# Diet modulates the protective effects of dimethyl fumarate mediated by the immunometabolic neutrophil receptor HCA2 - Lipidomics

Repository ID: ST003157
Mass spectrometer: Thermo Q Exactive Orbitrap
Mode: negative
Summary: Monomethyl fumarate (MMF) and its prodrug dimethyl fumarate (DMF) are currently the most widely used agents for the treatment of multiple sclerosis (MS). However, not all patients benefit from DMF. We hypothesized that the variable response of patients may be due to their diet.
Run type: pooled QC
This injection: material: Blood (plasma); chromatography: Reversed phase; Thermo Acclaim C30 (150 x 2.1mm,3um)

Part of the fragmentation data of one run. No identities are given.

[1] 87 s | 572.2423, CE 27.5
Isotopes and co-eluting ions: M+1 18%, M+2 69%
m/z = 91.9733,514.2844,514.3596,572.2411
norm. int. = 7,100,6,29

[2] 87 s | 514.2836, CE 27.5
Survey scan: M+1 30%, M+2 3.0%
m/z = 57.1451,91.9784,514.2845
norm. int. = 5,1,100

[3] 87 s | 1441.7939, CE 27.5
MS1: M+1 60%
m/z = 172.1469,390.1700,1332.8904
norm. int. = 89,86,100

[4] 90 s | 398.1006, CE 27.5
m/z = 72.9934,91.9764,178.0203,181.8577,181.8987,351.6738
norm. int. = 100,68,45,53,63,46

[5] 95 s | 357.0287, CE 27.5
m/z = 91.9721,91.9769,245.0530,263.0608,273.9899,276.0076,285.0451,289.0420,329.0341,357.0294
norm. int. = 3,5,5,3,3,4,6,4,8,100

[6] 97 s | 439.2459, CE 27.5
m/z = 51.9226,91.9719,91.9773,136.0702
norm. int. = 42,60,100,42

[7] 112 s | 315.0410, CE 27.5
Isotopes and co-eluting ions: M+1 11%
m/z = 76.9942,91.9741,199.0320,227.0632,271.0518,289.0629,315.0416
norm. int. = 1,1,1,2,11,4,100

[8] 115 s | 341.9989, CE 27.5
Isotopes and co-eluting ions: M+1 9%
m/z = 52.9378,91.9760,101.9264,225.9896,243.9998,254.0207,298.0096,341.9994
norm. int. = 11,17,30,26,22,28,100,66

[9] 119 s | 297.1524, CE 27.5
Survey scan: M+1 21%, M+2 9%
m/z = 91.9743,183.0127,297.1530
norm. int. = 1,1,100

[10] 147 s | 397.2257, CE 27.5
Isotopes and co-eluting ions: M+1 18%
m/z = 62.0653,91.9719,91.9772,96.9614,123.9715,195.8086,397.2263
norm. int. = 1,3,5,4,2,2,100

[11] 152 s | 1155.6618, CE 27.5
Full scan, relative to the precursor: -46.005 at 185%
m/z = 91.9734,224.0701,283.2437,303.2323,327.2321,364.2378,528.3092,552.3085,587.3989,1056.8373
norm. int. = 58,15,24,100,68,13,78,88,15,19

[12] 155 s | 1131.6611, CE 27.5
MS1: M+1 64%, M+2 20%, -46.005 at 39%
m/z = 91.9778,224.0699,242.0811,259.2440,279.2343,303.2330,327.2335,504.3113,528.3098,552.3088
norm. int. = 3,13,5,6,8,100,5,5,77,6

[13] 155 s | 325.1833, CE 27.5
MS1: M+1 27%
m/z = 91.9747,183.0120,325.1842
norm. int. = 1,1,100

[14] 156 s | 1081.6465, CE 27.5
m/z = 91.9754,100.1078,232.7931,253.2181,303.2310,478.2944,528.3095,624.3301,672.4763
norm. int. = 100,27,29,77,70,89,73,40,31

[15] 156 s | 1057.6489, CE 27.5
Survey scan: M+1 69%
m/z = 91.9725,91.9788,112.9849,218.0623,253.2175,279.2325,478.2954,504.3088,579.5385,882.9130
norm. int. = 53,43,20,20,83,100,96,95,22,23

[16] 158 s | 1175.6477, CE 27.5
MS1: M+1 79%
m/z = 91.9721,91.9785,104.8833,112.9870,445.3501,504.3070,519.5217,536.6721,1142.4786,1161.1000
norm. int. = 37,47,9,100,11,13,11,13,12,12

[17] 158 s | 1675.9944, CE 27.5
m/z = 152.3575,299.4609,303.2320,453.5086,499.0477,575.4810,721.1714,1315.7355
norm. int. = 50,82,72,78,78,84,96,100

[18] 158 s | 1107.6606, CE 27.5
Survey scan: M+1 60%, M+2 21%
m/z = 78.9596,91.9770,168.0447,224.0701,242.0799,259.2420,279.2330,303.2330,504.3097,528.3094
norm. int. = 2,6,3,19,7,5,100,96,85,76

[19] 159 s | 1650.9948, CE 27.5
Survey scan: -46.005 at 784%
m/z = 279.2332,289.7204,302.9624,303.2326,370.0085,504.3102,526.6501,528.3116,696.6990,966.9461
norm. int. = 56,15,15,54,18,35,18,100,20,23

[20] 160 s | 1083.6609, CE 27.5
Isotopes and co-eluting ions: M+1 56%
m/z = 224.0701,242.0809,279.2331,504.3098
norm. int. = 9,3,100,91

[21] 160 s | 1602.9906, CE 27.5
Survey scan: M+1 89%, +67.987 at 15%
m/z = 224.0699,279.2331,504.3098
norm. int. = 6,73,100

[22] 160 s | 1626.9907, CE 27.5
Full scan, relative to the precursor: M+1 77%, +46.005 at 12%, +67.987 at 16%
m/z = 224.0693,279.2333,303.2333,451.9331,496.4181,504.3094,518.2987,528.3093,618.0970,1021.8829
norm. int. = 8,87,32,5,6,100,5,52,5,6

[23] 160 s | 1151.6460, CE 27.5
m/z = 89.0252,91.9730,112.9871,279.2330,321.3866,388.7185,498.2424,504.3088,898.0045,941.7009
norm. int. = 9,6,100,17,4,4,4,17,4,5

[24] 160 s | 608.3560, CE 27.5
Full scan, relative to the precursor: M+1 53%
m/z = 89.0251,91.9724,91.9784,279.2326,504.3101
norm. int. = 100,2,3,18,7

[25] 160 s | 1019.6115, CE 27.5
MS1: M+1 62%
m/z = 91.9781,164.8873,196.0387,214.0485,259.2430,279.2331,303.2330,326.9942,476.2795,500.2768
norm. int. = 6,4,12,3,4,15,100,4,5,28

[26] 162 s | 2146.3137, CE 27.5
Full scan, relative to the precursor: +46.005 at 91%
m/z = 279.2336,303.2321,504.3111,505.3198,528.3113,765.2094,895.3546,924.5361,984.8519,1441.1990
norm. int. = 70,13,100,13,24,11,15,12,12,15

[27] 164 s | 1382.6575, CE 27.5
m/z = 133.0112,284.8051,343.9952,432.4648,674.7047,696.3867
norm. int. = 29,38,100,33,34,29

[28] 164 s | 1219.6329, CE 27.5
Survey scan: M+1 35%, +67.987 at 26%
m/z = 91.9729,112.9872,121.1623,164.0469,180.9744,205.1733,218.2579,279.2310,329.8938,515.7586
norm. int. = 25,100,11,11,11,11,12,12,12,11

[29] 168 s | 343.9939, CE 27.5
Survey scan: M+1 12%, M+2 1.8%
m/z = 91.9775,103.9213,104.9296,158.9636,227.9847,245.9944,254.0100,256.0153,300.0049,343.9955
norm. int. = 25,18,9,13,18,13,8,52,100,63

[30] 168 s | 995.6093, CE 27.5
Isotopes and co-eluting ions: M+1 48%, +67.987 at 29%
m/z = 91.9722,91.9783,196.0387,279.2328,476.2779,674.2885,727.2188,825.0381
norm. int. = 12,14,7,100,26,8,8,8

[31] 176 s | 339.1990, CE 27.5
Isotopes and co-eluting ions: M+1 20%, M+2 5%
m/z = 107.0284,183.0136,234.1605,277.2555,321.2461,339.2000
norm. int. = 1,2,1,1,1,100

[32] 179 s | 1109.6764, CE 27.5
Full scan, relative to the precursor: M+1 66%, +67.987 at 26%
m/z = 91.9748,130.0864,218.0280,255.2337,305.2507,329.2496,480.3105,554.3247
norm. int. = 36,11,13,100,20,62,44,76

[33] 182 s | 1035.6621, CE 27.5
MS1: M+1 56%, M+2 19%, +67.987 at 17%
m/z = 224.0700,242.0807,255.2333,480.3098
norm. int. = 7,3,100,96

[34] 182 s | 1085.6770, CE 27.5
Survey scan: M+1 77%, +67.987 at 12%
m/z = 91.9725,91.9770,255.2334,281.2486,305.2488,326.0434,480.3102,530.3267,845.0546,877.2622
norm. int. = 7,12,75,8,100,7,70,77,8,7

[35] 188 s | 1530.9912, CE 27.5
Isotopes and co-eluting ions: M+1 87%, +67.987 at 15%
m/z = 224.0697,255.2333,480.3098
norm. int. = 6,78,100

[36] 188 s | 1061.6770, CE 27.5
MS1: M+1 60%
m/z = 91.9720,91.9785,224.0704,242.0804,255.2332,281.2487,480.3097,506.3251
norm. int. = 5,6,6,4,54,100,66,46

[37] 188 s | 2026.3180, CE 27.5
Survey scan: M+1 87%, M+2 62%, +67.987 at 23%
m/z = 224.0705,255.2333,480.3098,480.3816,540.3336,1274.8949,1358.5076,1526.7737,1570.3624
norm. int. = 3,48,100,3,2,2,2,2,2

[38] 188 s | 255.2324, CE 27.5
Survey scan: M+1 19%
m/z = 91.9777,255.2333
norm. int. = 1,100

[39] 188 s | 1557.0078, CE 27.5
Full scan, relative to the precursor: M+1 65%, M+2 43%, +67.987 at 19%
m/z = 255.2084,255.2332,281.2489,344.7954,447.1137,480.2466,480.3105,506.3260,514.0764,616.9323
norm. int. = 7,62,58,5,5,8,100,42,5,5

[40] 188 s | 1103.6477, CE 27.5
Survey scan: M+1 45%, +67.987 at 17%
m/z = 91.9729,91.9778,112.9871,255.2331,480.3103
norm. int. = 6,4,100,11,14

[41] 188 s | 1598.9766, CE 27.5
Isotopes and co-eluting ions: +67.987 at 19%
m/z = 112.9871,255.2337,480.3092,506.6625,516.5715,973.5428,981.2733,1240.4659,1304.9491,1475.9872
norm. int. = 100,43,59,14,14,15,16,21,18,20

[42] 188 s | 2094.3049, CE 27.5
m/z = 186.8554,255.2330,397.9881,480.3097,481.3092,747.5317,824.8184,1185.0111,1290.4965,1800.3663
norm. int. = 8,69,10,100,17,11,14,13,11,15

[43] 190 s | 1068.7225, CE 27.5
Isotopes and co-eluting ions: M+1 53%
m/z = 91.9762,224.0704,255.2332,288.2926,447.4858,449.5078,480.3095,513.3685,897.3486,1033.0757
norm. int. = 14,13,71,92,5,5,100,83,5,5

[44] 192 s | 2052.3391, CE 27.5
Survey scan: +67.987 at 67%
m/z = 224.0690,255.2325,256.2376,281.2487,414.1024,480.3094,481.3116,494.5925,506.3238,818.1475
norm. int. = 7,48,7,23,6,100,15,7,32,9

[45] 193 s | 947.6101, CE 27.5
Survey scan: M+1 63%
m/z = 91.9754,196.0381,211.1308,241.0540,255.2061,255.2334,311.8267,321.2310,452.2779,597.0695
norm. int. = 9,7,4,3,3,100,4,3,51,3

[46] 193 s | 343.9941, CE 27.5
m/z = 91.9769,94.9930,103.9215,109.9615,227.9852,254.0116,256.0159,271.9737,300.0049,343.9962
norm. int. = 18,11,14,12,14,18,34,11,100,61

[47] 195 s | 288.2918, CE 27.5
m/z = 62.9251,91.9729,91.9779,134.1604,178.9276,268.2808,288.2924
norm. int. = 3,7,5,4,3,3,100

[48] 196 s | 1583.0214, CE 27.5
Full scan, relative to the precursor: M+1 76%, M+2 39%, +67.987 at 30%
m/z = 214.0997,224.0710,255.2332,281.2486,423.0531,454.4691,460.2192,480.3102,506.3249,1408.9231
norm. int. = 4,4,27,74,4,5,4,50,100,6

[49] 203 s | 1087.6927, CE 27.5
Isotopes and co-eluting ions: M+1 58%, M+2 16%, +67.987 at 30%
m/z = 91.9773,154.9250,176.9042,224.0695,281.2486,408.3905,506.3251,586.5089,897.9795,1021.9775
norm. int. = 11,2,2,8,97,2,100,2,2,2

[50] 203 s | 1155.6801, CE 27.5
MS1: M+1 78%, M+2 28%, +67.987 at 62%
m/z = 91.9730,91.9791,112.9871,281.2487,485.4542,506.3246,514.7506,744.4019,808.1462,1032.7267
norm. int. = 34,9,100,12,8,20,8,9,7,8

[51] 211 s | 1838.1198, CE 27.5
m/z = 199.8141,230.1245,245.4779,330.9072,399.2647,452.1310,584.9699,626.5876,923.6838,991.6309
norm. int. = 58,80,60,70,78,98,77,93,100,86

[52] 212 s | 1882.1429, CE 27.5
m/z = 172.5312,195.4519,196.2205,457.4614,551.3113,1291.1549
norm. int. = 55,64,59,78,94,100

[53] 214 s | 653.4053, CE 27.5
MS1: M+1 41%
m/z = 75.0274,91.9773,111.0829,257.1555,277.1803,526.7058,596.0753,653.4075
norm. int. = 10,30,11,23,16,13,13,100

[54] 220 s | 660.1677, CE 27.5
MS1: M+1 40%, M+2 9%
m/z = 66.9096,91.9734,91.9786,243.2916,511.1582,526.1835,540.1702,570.1728,602.1627,644.6946
norm. int. = 7,7,6,4,26,23,7,46,100,4

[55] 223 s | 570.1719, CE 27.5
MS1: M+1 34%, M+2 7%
m/z = 91.9741,91.9796,202.7710,209.1824,410.4573,412.7733,435.7977,511.1590,526.1826,570.1699
norm. int. = 55,16,18,20,17,16,18,100,66,29

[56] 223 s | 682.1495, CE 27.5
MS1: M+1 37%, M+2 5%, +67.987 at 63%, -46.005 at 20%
m/z = 91.9778,99.9638,106.9417,234.8795,249.1316,375.4121,511.1565,535.2918,624.1475,665.3229
norm. int. = 39,16,16,20,20,18,26,19,100,19

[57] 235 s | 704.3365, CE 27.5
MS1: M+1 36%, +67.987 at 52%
m/z = 56.9434,64.0215,91.9726,112.9870,183.7940,188.1147,224.9241,289.1021,350.8645,556.9496
norm. int. = 22,21,42,100,29,23,26,26,28,35

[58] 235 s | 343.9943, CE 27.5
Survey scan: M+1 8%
m/z = 91.9731,91.9779,103.9215,158.9637,227.9851,245.9961,256.0153,263.1572,300.0052,343.9947
norm. int. = 14,13,19,12,20,15,60,10,100,63

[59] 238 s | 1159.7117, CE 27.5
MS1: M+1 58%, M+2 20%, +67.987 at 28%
m/z = 91.9715,91.9776,112.9871,283.2645,508.3432,581.8120,778.7697,1112.8663
norm. int. = 4,11,100,15,16,2,3,2

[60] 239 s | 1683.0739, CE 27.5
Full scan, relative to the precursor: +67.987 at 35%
m/z = 169.2455,212.6654,268.6807,282.9837,283.2636,301.0052,508.3407,719.3715,719.9969,876.8439
norm. int. = 8,8,8,9,67,9,100,9,11,11

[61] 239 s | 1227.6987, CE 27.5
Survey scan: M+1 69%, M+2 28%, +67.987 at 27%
m/z = 91.9724,91.9790,100.1328,112.9869,255.0115,259.0403,400.9310,455.3825,508.3391,827.4918
norm. int. = 24,18,5,100,5,5,5,5,6,5

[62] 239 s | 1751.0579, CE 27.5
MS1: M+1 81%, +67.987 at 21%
m/z = 180.9745,283.2643,433.4402,452.2776,472.7493,508.3431,653.7110,1128.5957,1132.1288,1525.0060
norm. int. = 66,85,64,59,63,100,66,76,68,86

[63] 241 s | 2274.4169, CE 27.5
m/z = 166.1450,219.7024,224.0690,283.2643,338.3011,508.3391,570.1229,725.9700,1085.1318
norm. int. = 12,13,17,34,17,100,18,22,21

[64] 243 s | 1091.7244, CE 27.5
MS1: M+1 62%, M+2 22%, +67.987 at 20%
m/z = 91.9737,224.0699,242.0806,283.2643,508.3408
norm. int. = 4,8,2,95,100

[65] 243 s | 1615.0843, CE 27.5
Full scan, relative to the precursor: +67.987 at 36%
m/z = 224.0696,242.0803,283.2321,283.2643,508.3412
norm. int. = 4,2,3,70,100

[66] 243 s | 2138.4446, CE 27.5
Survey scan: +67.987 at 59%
m/z = 224.0706,283.2645,284.2694,508.3406,509.3433,568.3619
norm. int. = 5,60,6,100,13,2

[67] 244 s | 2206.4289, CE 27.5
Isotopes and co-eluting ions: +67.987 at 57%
m/z = 258.2949,283.2642,385.1664,460.2926,508.3419,509.3450,910.9779,1634.7668,1758.7714,1831.7646
norm. int. = 9,60,10,11,100,21,15,13,13,16

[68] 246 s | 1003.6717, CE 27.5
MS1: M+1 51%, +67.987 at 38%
m/z = 91.9755,196.0385,283.2324,283.2641,304.7965,349.3301,383.1961,460.3599,480.3097,964.3094
norm. int. = 17,9,5,100,3,3,3,3,45,3

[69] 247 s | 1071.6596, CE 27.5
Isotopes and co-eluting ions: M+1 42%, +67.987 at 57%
m/z = 91.9762,170.0683,232.1613,283.2640,320.6737,480.3088,613.4515,1001.5166,1018.9612
norm. int. = 77,8,9,100,8,90,8,11,9

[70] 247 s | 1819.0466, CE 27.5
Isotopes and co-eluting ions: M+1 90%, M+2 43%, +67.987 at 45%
m/z = 131.6740,205.9530,223.3983,230.3869,284.7440,584.7125
norm. int. = 52,72,68,70,77,100

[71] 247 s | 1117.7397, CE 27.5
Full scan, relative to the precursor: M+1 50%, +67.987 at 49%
m/z = 91.9726,91.9789,208.1942,283.2643,309.2802,508.3397,514.9044,534.3560,636.3741,684.5922
norm. int. = 92,57,22,69,100,59,23,87,22,27

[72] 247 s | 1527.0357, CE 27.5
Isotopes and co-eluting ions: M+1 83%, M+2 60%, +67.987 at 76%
m/z = 116.9094,148.7182,153.2646,169.7603,171.5583,283.2640,300.4673,480.3089,610.1556,770.5105
norm. int. = 25,18,18,20,19,100,23,80,22,22

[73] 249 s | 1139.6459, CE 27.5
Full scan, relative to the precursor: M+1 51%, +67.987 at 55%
m/z = 91.9774,257.1914,283.2653,480.3087,592.3037,635.1828,841.9448
norm. int. = 51,15,62,100,17,17,18

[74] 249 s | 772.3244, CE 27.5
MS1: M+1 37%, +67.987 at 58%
m/z = 91.9749,112.9872,132.0100,215.2222,216.9016,254.1942,386.7981
norm. int. = 100,81,23,27,29,24,28

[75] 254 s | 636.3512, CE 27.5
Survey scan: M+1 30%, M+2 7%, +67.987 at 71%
m/z = 50.9643,51.0287,83.8940,91.9750,99.9820,112.9876,122.8408,305.9264,364.7579
norm. int. = 38,35,38,100,40,63,46,44,42

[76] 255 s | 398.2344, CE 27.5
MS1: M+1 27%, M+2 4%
m/z = 74.9283,91.9734,189.0814,287.0028,287.0405,327.8795,385.4168,398.2337
norm. int. = 1,2,1,1,2,1,1,100

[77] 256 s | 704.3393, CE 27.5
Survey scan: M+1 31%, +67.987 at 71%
m/z = 91.9730,91.9785,115.9776,178.0774,300.7497,693.1715
norm. int. = 100,94,43,41,41,50

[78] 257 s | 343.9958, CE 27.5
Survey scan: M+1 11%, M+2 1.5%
m/z = 91.9768,103.9213,136.9145,227.9845,245.9937,256.0141,271.0995,274.0280,300.0048,343.9943
norm. int. = 15,21,9,17,15,38,8,8,100,57

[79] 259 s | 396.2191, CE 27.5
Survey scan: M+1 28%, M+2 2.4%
m/z = 87.9217,91.9739,166.1395,183.8174,286.0795,396.2181
norm. int. = 2,6,3,3,4,100

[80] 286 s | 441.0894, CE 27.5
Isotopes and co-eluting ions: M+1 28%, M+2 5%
m/z = 60.0611,62.0271,85.1095,91.9760,110.9742,227.0173,278.1997,441.0877
norm. int. = 2,2,2,9,3,3,2,100

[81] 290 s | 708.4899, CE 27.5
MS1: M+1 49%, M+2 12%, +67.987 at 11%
m/z = 91.9749,106.8765,211.8512,401.8782,490.8085,518.7280,542.5675,555.0778,672.3811,708.4871
norm. int. = 22,7,7,7,8,8,8,7,9,100

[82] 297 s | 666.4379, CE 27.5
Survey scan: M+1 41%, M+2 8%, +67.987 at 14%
m/z = 91.9728,96.1347,108.0187,111.1308,129.0333,199.1711,280.9853,283.0436
norm. int. = 10,6,5,5,5,100,7,7

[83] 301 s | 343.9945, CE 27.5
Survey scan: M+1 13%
m/z = 91.9731,91.9778,103.9213,158.9633,227.9840,245.9941,256.0150,271.9728,300.0050,343.9943
norm. int. = 9,9,26,9,20,15,43,11,100,70

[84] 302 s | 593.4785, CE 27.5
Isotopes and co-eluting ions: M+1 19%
m/z = 60.9269,62.0555,91.9762,134.8664,315.2549,361.8347,414.0513,429.0890,575.4644,593.4793
norm. int. = 11,10,36,11,24,12,14,13,21,100

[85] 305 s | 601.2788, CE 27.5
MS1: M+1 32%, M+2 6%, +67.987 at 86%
m/z = 91.9748,118.0552,278.0868,350.9367,457.4590,465.3039,533.2970,589.1829
norm. int. = 11,3,3,3,3,100,4,4

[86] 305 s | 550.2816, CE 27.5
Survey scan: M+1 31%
m/z = 61.9882,91.9778,96.9613,465.3043,465.3733,550.2808
norm. int. = 4,5,9,100,3,18

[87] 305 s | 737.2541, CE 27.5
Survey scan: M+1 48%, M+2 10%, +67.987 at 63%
m/z = 83.0350,91.9718,91.9769,112.9870,157.1407,465.3045,533.2930,696.3841,709.1646
norm. int. = 3,3,8,3,3,100,21,3,4

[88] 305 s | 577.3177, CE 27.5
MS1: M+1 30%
m/z = 77.0819,91.9724,91.9774,96.9612,453.7646,465.2367,465.3044,577.3182
norm. int. = 2,3,4,7,3,3,100,6

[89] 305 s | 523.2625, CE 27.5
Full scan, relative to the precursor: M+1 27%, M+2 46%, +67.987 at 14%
m/z = 91.9724,91.9783,96.9610,154.0280,251.7435,374.9153,396.2713,465.3043,504.7304,523.2612
norm. int. = 6,6,8,3,3,3,3,100,3,25

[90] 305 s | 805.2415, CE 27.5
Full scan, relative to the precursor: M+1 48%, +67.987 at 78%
m/z = 91.9753,99.0057,112.9872,122.8893,404.9803,465.3039,533.2922
norm. int. = 32,6,13,7,8,100,28

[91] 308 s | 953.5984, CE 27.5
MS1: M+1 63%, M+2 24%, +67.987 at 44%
m/z = 90.0244,91.9743,114.0519,154.9829,159.1839,389.9943,413.0714,465.3044,953.6031
norm. int. = 7,45,11,8,8,8,11,100,48

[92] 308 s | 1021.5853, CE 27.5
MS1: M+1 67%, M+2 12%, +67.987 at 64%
m/z = 85.0931,91.9740,160.1369,204.7831,465.3018,953.6001
norm. int. = 26,100,24,26,66,64

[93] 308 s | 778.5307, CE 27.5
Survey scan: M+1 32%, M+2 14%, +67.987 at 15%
m/z = 55.9858,73.9143,77.9195,91.9733,184.2242,294.9416,376.1223,778.5308
norm. int. = 13,13,12,50,15,16,16,100

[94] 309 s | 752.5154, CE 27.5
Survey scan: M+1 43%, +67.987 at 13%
m/z = 63.9605,91.9761,171.1520,376.8726,695.6543,752.5178
norm. int. = 8,31,8,9,9,100

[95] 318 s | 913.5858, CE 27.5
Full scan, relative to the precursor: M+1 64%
m/z = 91.9760,220.9052,257.1549,278.7855,361.1072,603.0316,913.5842
norm. int. = 23,9,26,9,11,12,100

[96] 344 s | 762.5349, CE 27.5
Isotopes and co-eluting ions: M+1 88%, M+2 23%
m/z = 91.9738,98.0976,138.9046,255.1035,335.2009,415.4310,507.5252,762.5353
norm. int. = 20,7,5,6,6,6,6,100

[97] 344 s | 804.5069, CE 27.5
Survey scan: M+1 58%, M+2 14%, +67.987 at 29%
m/z = 91.9749,736.5198
norm. int. = 4,100

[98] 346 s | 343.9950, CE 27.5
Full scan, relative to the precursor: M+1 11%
m/z = 57.9793,91.9770,103.9215,158.9640,227.9841,245.9935,256.0158,300.0053,343.9959
norm. int. = 9,46,24,16,23,11,40,100,69

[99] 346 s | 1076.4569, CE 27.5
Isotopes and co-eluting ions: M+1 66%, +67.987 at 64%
m/z = 91.9737,115.8752,127.1279,462.2992,518.4385,595.6797,651.0557,688.8439,736.5200,940.2535
norm. int. = 18,4,5,6,5,6,6,5,100,5

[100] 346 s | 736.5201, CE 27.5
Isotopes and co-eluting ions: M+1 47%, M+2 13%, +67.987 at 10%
m/z = 81.8341,81.8395,91.9753,736.5197
norm. int. = 1,5,1,100

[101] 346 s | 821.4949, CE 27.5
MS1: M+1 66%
m/z = 91.9764,143.9049,167.9676,182.8518,366.6813,393.9698,458.3440,587.2911,604.6857,736.5219
norm. int. = 45,10,10,11,11,10,11,13,13,100

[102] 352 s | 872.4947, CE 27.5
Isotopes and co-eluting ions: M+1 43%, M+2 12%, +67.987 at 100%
m/z = 91.9743,298.7219,311.3401,314.7597,520.7272,736.5233
norm. int. = 74,16,16,17,19,100

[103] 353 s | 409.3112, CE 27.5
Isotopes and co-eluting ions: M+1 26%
m/z = 56.0409,91.9755,103.8760,112.1542,129.8878,130.0779,170.9038,271.7266,409.3117
norm. int. = 1,2,1,1,1,1,1,1,100

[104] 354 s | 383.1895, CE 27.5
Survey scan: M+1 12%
m/z = 91.9751,99.9266,111.9623,111.9698,115.9222,116.9299,124.8866,305.3784,383.1894
norm. int. = 12,15,7,6,13,58,7,7,100

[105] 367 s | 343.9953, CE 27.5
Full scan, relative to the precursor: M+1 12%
m/z = 91.9724,91.9783,103.9215,195.1682,212.0284,226.0175,227.9843,256.0154,300.0055,343.9952
norm. int. = 24,25,25,14,16,13,16,50,100,60

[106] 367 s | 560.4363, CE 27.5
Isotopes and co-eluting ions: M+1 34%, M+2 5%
m/z = 70.9576,91.9727,91.9781,129.0108,216.2672,321.9885,347.2278,402.8286,404.1931,560.4354
norm. int. = 1,3,3,2,2,2,2,1,2,100

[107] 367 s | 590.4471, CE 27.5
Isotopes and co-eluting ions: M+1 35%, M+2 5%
m/z = 56.0533,59.9936,91.9760,163.8972,590.4463
norm. int. = 3,3,13,4,100

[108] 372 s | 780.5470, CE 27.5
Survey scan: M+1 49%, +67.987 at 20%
m/z = 57.9253,91.9711,91.9768,656.6866,685.0022,780.5451
norm. int. = 9,20,44,11,12,100

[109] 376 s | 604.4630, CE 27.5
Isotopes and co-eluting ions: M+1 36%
m/z = 51.9850,91.9744,161.8370,208.2020,330.0918,350.2367,388.4706,392.2468,604.4621
norm. int. = 1,4,1,1,1,8,1,2,100

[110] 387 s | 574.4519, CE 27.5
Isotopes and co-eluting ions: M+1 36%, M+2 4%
m/z = 77.0359,91.9718,91.9770,100.0843,215.1616,231.8954,377.8038,394.0645,574.4512
norm. int. = 1,1,2,1,1,1,1,1,100

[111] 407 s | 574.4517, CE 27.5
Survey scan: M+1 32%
m/z = 91.9771,172.1791,212.8333,227.1281,289.8632,539.9156,574.4512
norm. int. = 5,2,2,1,2,2,100

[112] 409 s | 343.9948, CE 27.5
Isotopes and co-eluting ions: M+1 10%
m/z = 91.9743,102.8802,103.9211,104.9291,116.8706,172.2155,227.9838,256.0161,300.0048,343.9955
norm. int. = 39,16,35,20,16,19,22,54,100,56

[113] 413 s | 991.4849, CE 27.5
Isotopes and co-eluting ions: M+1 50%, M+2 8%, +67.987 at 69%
m/z = 91.9757,112.9871,180.9739,248.9609,328.7199,394.4589,443.8635,515.1257,522.9803,632.4674
norm. int. = 42,100,16,14,9,8,8,7,10,9

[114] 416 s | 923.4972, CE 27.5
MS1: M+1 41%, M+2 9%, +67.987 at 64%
m/z = 78.0800,91.9730,112.9872,115.0527,180.9740,201.9543,257.9120,647.1636,764.8220,884.3296
norm. int. = 5,23,100,5,8,6,6,6,6,6

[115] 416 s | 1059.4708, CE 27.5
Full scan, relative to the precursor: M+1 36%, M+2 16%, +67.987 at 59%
m/z = 91.9752,112.9871,180.9742,214.2493,230.9592,248.9609,347.9574,840.4229
norm. int. = 63,100,16,10,12,18,11,12

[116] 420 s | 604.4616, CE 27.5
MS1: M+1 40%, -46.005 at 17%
m/z = 59.0084,81.9820,91.9749,130.1019,178.1398,225.9706,262.2812,338.8309,439.2273,604.4633
norm. int. = 9,9,31,9,9,9,10,12,11,100

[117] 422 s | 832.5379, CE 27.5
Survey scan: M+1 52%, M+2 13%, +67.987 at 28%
m/z = 76.9483,84.9543,91.9741,764.5487
norm. int. = 5,7,25,100

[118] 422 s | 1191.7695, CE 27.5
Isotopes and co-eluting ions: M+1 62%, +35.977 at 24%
m/z = 91.9746,221.1555,277.1821,533.2756,607.4058,659.4163,751.4525,915.5981,969.6050,1115.0569
norm. int. = 100,42,28,34,20,18,25,23,35,17
